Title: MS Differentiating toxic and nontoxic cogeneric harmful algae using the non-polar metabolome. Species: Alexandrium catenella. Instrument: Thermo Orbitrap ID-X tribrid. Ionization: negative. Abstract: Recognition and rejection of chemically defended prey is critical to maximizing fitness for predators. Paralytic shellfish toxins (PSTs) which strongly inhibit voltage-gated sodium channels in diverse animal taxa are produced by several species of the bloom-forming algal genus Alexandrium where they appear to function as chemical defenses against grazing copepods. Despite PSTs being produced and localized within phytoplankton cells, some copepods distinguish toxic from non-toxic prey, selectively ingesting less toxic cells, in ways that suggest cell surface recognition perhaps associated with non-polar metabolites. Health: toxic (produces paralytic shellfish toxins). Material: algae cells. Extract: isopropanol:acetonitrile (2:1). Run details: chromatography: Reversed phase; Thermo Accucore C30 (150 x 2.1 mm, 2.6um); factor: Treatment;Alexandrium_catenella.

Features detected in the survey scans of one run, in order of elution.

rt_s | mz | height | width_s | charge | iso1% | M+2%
270 | 941.561 | 1.3e5 | 4 | - | - | -
270 | 991.634 | 1.2e5 | 5 | 1 | 63 | -
270 | 917.618 | 9.4e4 | 3 | - | - | -
270 | 569.485 | 8.8e4 | 5 | - | - | -
270 | 1043.561 | 8.4e4 | 7 | 1 | 57 | -
271 | 771.451 | 3.4e5 | 3 | 1 | 57 | -
271 | 1155.987 | 2.5e5 | 4 | 1 | 69 | 23
271 | 159.975 | 2.3e5 | 3 | - | - | -
271 | 1067.633 | 1.4e5 | 4 | 1 | 59 | -
271 | 549.359 | 1.3e5 | 3 | - | - | -
271 | 522.363 | 1.2e5 | 5 | - | - | -
271 | 963.603 | 1.1e5 | 4 | 1 | 71 | -
271 | 731.558 | 9.5e4 | 6 | - | - | -
271 | 156.981 | 9.1e4 | 4 | - | - | -
271 | 693.490 | 8.9e4 | 5 | - | - | -
271 | 991.581 | 7.8e4 | 5 | - | - | -
271 | 998.522 | 7.7e4 | 14 | - | - | -
272 | 579.510 | 2.3e5 | 4 | 1 | 45 | -
272 | 739.516 | 2.2e5 | 4 | 1 | 52 | -
272 | 933.539 | 1.2e5 | 4 | 1 | 46 | -
272 | 737.498 | 8.8e4 | 4 | 1 | 73 | -
272 | 1027.566 | 1.9e5 | 6 | 1 | 99 | -
272 | 578.478 | 1.5e5 | 3 | - | - | -
272 | 351.008 | 9.5e4 | 4 | - | - | -
273 | 293.176 | 2.6e5 | 9 | 1 | 19 | -
273 | 862.597 | 1.7e5 | 4 | 1 | 47 | -
273 | 815.514 | 1.1e5 | 4 | 1 | 67 | -
273 | 1008.601 | 1.1e5 | 4 | 1 | 84 | -
273 | 505.011 | 1.0e5 | 13 | - | - | -
273 | 1700.255 | 9.9e4 | 3 | 1 | 116 | 79
273 | 1485.102 | 7.8e4 | 4 | 1 | 111 | -
273 | 770.471 | 7.4e4 | 8 | - | - | -
273 | 1178.955 | 2.5e5 | 4 | 1 | 73 | 26
273 | 675.465 | 2.4e5 | 4 | 1 | 36 | -
273 | 845.546 | 2.2e5 | 7 | 1 | 55 | -
273 | 840.582 | 1.4e5 | 4 | 1 | 53 | -
273 | 634.466 | 1.3e5 | 4 | - | - | -
273 | 875.553 | 1.3e5 | 4 | - | - | -
273 | 1297.942 | 1.3e5 | 3 | 1 | 89 | 50
273 | 795.563 | 9.3e4 | 6 | 1 | 60 | -
273 | 531.027 | 7.4e4 | 35 | - | - | -
274 | 1099.273 | 3.7e5 | 4 | 1 | 90 | 75
274 | 781.519 | 2.5e5 | 5 | 1 | 42 | -
274 | 703.503 | 1.3e5 | 7 | 1 | 47 | 48
275 | 761.494 | 3.0e5 | 7 | - | - | -
275 | 769.468 | 1.6e5 | 8 | - | - | -
275 | 1601.166 | 1.3e5 | 7 | 1 | 83 | 60
275 | 1295.024 | 1.1e5 | 3 | 1 | 97 | -
275 | 647.500 | 3.5e5 | 6 | 1 | 49 | -
275 | 965.493 | 1.3e5 | 4 | 1 | 78 | -
275 | 790.561 | 1.0e5 | 8 | - | - | -
276 | 576.499 | 1.0e5 | 4 | - | - | -
276 | 739.537 | 8.8e4 | 3 | - | - | -
276 | 868.577 | 7.8e4 | 5 | - | - | -
277 | 909.517 | 1.9e5 | 7 | 1 | 54 | -
277 | 1502.086 | 1.9e5 | 4 | 1 | 102 | 74
277 | 592.494 | 1.5e5 | 6 | - | - | -
277 | 826.562 | 1.3e5 | 7 | - | - | -
277 | 612.476 | 1.2e5 | 4 | - | - | -
277 | 683.477 | 1.0e5 | 6 | - | - | -
277 | 827.510 | 9.4e4 | 7 | 1 | 56 | -
277 | 798.610 | 2.9e5 | 5 | 1 | 47 | -
277 | 690.493 | 2.1e5 | 4 | 1 | 44 | -
277 | 790.532 | 1.9e5 | 5 | 1 | 45 | -
277 | 830.564 | 1.0e5 | 5 | 1 | 54 | -
278 | 807.483 | 4.0e5 | 6 | 1 | 51 | 12
278 | 736.483 | 2.0e5 | 4 | 1 | 55 | -
278 | 605.526 | 3.9e5 | 4 | 1 | 40 | -
278 | 1132.627 | 2.5e5 | 5 | 1 | 72 | 29
278 | 481.013 | 8.1e4 | 22 | - | - | -
278 | 226.995 | 8.1e4 | 11 | - | - | -
278 | 365.004 | 8.0e4 | 45 | - | - | -
278 | 499.020 | 7.1e4 | 47 | - | - | -
279 | 578.479 | 2.0e5 | 6 | 1 | 42 | -
279 | 789.529 | 8.8e4 | 4 | - | - | -
279 | 901.566 | 8.5e4 | 2 | - | - | -
279 | 341.145 | 8.4e4 | 9 | - | - | -
279 | 397.010 | 7.7e4 | 87 | - | - | -
279 | 363.008 | 7.3e4 | 4 | - | - | -
279 | 867.545 | 1.6e5 | 3 | - | - | -
279 | 551.033 | 8.2e4 | 13 | - | - | -
279 | 969.524 | 7.6e4 | 3 | - | - | -
279 | 418.996 | 7.2e4 | 14 | - | - | -
280 | 849.574 | 1.7e5 | 4 | 1 | 54 | -
280 | 852.584 | 9.6e4 | 5 | 1 | 58 | -
280 | 1094.650 | 9.5e4 | 6 | 1 | 94 | -
280 | 1135.350 | 7.8e4 | 4 | - | - | -
281 | 788.495 | 1.6e5 | 6 | 1 | 45 | -
281 | 742.505 | 8.6e4 | 7 | - | - | -
281 | 1366.980 | 7.3e4 | 14 | - | - | -
282 | 748.446 | 1.6e5 | 4 | - | - | -
282 | 798.511 | 1.4e5 | 6 | 1 | 47 | -
282 | 677.516 | 7.7e4 | 6 | - | - | -
282 | 1656.163 | 4.0e5 | 4 | 1 | 69 | 66
282 | 603.511 | 2.7e5 | 5 | 1 | 22 | -
282 | 1347.055 | 2.3e5 | 4 | 1 | 77 | 36
282 | 1075.624 | 2.0e5 | 7 | 1 | 36 | -
282 | 780.521 | 1.8e5 | 5 | - | - | -
282 | 1213.029 | 1.7e5 | 4 | - | - | -
282 | 738.417 | 1.6e5 | 4 | 1 | 43 | -
282 | 720.451 | 1.1e5 | 6 | - | - | -
282 | 401.005 | 1.0e5 | 18 | - | - | -
282 | 1678.143 | 8.1e4 | 3 | 1 | 74 | -
282 | 715.568 | 8.0e4 | 3 | - | - | -
282 | 1666.960 | 7.3e4 | 19 | - | - | -
282 | 549.018 | 7.2e4 | 43 | - | - | -
282 | 797.542 | 7.2e4 | 3 | - | - | -
283 | 760.504 | 3.7e5 | 6 | 1 | 56 | -
283 | 703.527 | 2.8e5 | 6 | 1 | 47 | -
283 | 580.494 | 1.5e5 | 8 | - | - | -
283 | 173.435 | 1.5e5 | 4 | - | - | -
283 | 656.506 | 1.4e5 | 6 | 1 | 46 | -
283 | 630.507 | 1.2e5 | 4 | - | - | -
283 | 1170.003 | 9.4e4 | 4 | - | - | -
283 | 1817.551 | 9.2e4 | 3 | 1 | 177 | 88
283 | 635.501 | 9.1e4 | 6 | - | - | -
283 | 1320.032 | 8.7e4 | 4 | 1 | 113 | -
283 | 812.526 | 8.6e4 | 6 | - | - | -
283 | 597.017 | 7.8e4 | 54 | - | - | -
283 | 615.044 | 7.5e4 | 40 | - | - | -
283 | 600.453 | 3.5e5 | 5 | 1 | 23 | -
283 | 773.541 | 1.9e5 | 2 | - | - | -
283 | 951.513 | 1.1e5 | 2 | - | - | -
283 | 811.519 | 1.0e5 | 5 | - | - | -
283 | 248.996 | 8.9e4 | 55 | - | - | -
283 | 385.010 | 8.5e4 | 82 | - | - | -
283 | 1184.019 | 8.4e4 | 3 | - | - | -
283 | 702.441 | 8.2e4 | 2 | - | - | -
283 | 749.518 | 7.3e4 | 6 | - | - | -
283 | 318.982 | 7.3e4 | 26 | - | - | -
284 | 1074.621 | 2.7e5 | 8 | - | - | -
284 | 784.496 | 2.5e5 | 6 | 1 | 37 | -
284 | 673.521 | 1.7e5 | 6 | - | - | -
284 | 1373.069 | 1.2e5 | 3 | 1 | 50 | -
284 | 731.522 | 9.5e4 | 6 | - | - | -
284 | 628.512 | 9.4e4 | 6 | - | - | -
284 | 1246.021 | 9.1e4 | 3 | - | - | -
284 | 1659.173 | 8.8e4 | 3 | - | - | -
284 | 862.524 | 7.7e4 | 4 | - | - | -
284 | 1206.038 | 7.6e4 | 3 | - | - | -
284 | 430.996 | 7.2e4 | 40 | - | - | -
284 | 751.444 | 7.2e4 | 6 | - | - | -
284 | 1097.880 | 1.2e5 | 4 | 1 | 97 | -
284 | 896.699 | 1.0e5 | 5 | - | - | -
284 | 745.574 | 9.5e4 | 4 | - | - | -
284 | 1100.992 | 8.6e4 | 3 | - | - | -
284 | 767.531 | 8.1e4 | 3 | - | - | -
284 | 365.024 | 7.4e4 | 12 | - | - | -
285 | 761.534 | 4.0e5 | 5 | 1 | 53 | -
285 | 669.436 | 2.2e5 | 6 | 1 | 39 | -
285 | 748.515 | 1.2e5 | 7 | - | - | -
285 | 937.611 | 9.4e4 | 4 | - | - | -
285 | 537.018 | 8.9e4 | 38 | - | - | -
285 | 1142.609 | 7.6e4 | 8 | - | - | -
285 | 844.533 | 7.0e4 | 7 | - | - | -
285 | 159.975 | 1.9e5 | 7 | - | - | -
285 | 194.989 | 1.2e5 | 9 | - | - | -
285 | 668.440 | 7.2e4 | 4 | - | - | -
286 | 878.567 | 1.4e5 | 4 | - | - | -
286 | 837.535 | 1.1e5 | 4 | - | - | -
287 | 514.460 | 2.6e5 | 5 | 1 | 32 | -
287 | 939.911 | 2.1e5 | 4 | 1 | 61 | 28
287 | 924.657 | 1.5e5 | 6 | 1 | 65 | -
287 | 451.039 | 1.0e5 | 39 | - | - | -
287 | 867.546 | 8.8e4 | 4 | 1 | 61 | -
287 | 517.011 | 8.6e4 | 14 | - | - | -
287 | 677.480 | 2.0e5 | 4 | 1 | 37 | -
287 | 373.010 | 2.0e5 | 53 | - | - | -
287 | 753.512 | 1.2e5 | 4 | - | - | -
287 | 627.464 | 9.8e4 | 3 | - | - | -
287 | 683.032 | 8.7e4 | 16 | - | - | -
287 | 335.013 | 8.0e4 | 4 | - | - | -
287 | 609.451 | 7.4e4 | 4 | - | - | -
288 | 917.544 | 2.0e5 | 5 | 1 | 76 | 26
288 | 1078.682 | 1.9e5 | 4 | 1 | 70 | 22
288 | 259.002 | 1.5e5 | 33 | - | - | -
288 | 835.538 | 1.3e5 | 4 | 1 | 65 | -
288 | 527.016 | 7.2e4 | 6 | - | - | -
288 | 963.627 | 4.0e5 | 5 | 1 | 57 | 17
288 | 815.604 | 1.9e5 | 5 | 1 | 54 | -
288 | 856.579 | 1.7e5 | 3 | 1 | 54 | -
288 | 355.019 | 1.6e5 | 51 | - | - | -
288 | 226.995 | 1.2e5 | 30 | - | - | -
288 | 220.984 | 8.8e4 | 35 | - | - | -
288 | 305.023 | 8.6e4 | 37 | - | - | -
288 | 370.994 | 8.4e4 | 38 | - | - | -
288 | 1000.666 | 8.4e4 | 3 | - | - | -
288 | 244.986 | 8.0e4 | 38 | - | - | -
288 | 1205.776 | 7.5e4 | 5 | 1 | 101 | -
288 | 170.987 | 7.4e4 | 31 | - | - | -
288 | 176.998 | 7.2e4 | 17 | - | - | -
288 | 233.005 | 7.1e4 | 49 | - | - | -
289 | 904.583 | 1.8e5 | 5 | 1 | 59 | -
289 | 631.542 | 1.6e5 | 6 | 1 | 49 | -
289 | 820.317 | 1.3e5 | 5 | 1 | 45 | -
289 | 276.992 | 1.2e5 | 5 | - | - | -
289 | 855.537 | 8.8e4 | 6 | 1 | 47 | -
289 | 1031.614 | 7.9e4 | 3 | - | - | -
289 | 1124.660 | 7.8e4 | 4 | - | - | -
289 | 593.082 | 1.1e5 | 18 | - | - | -
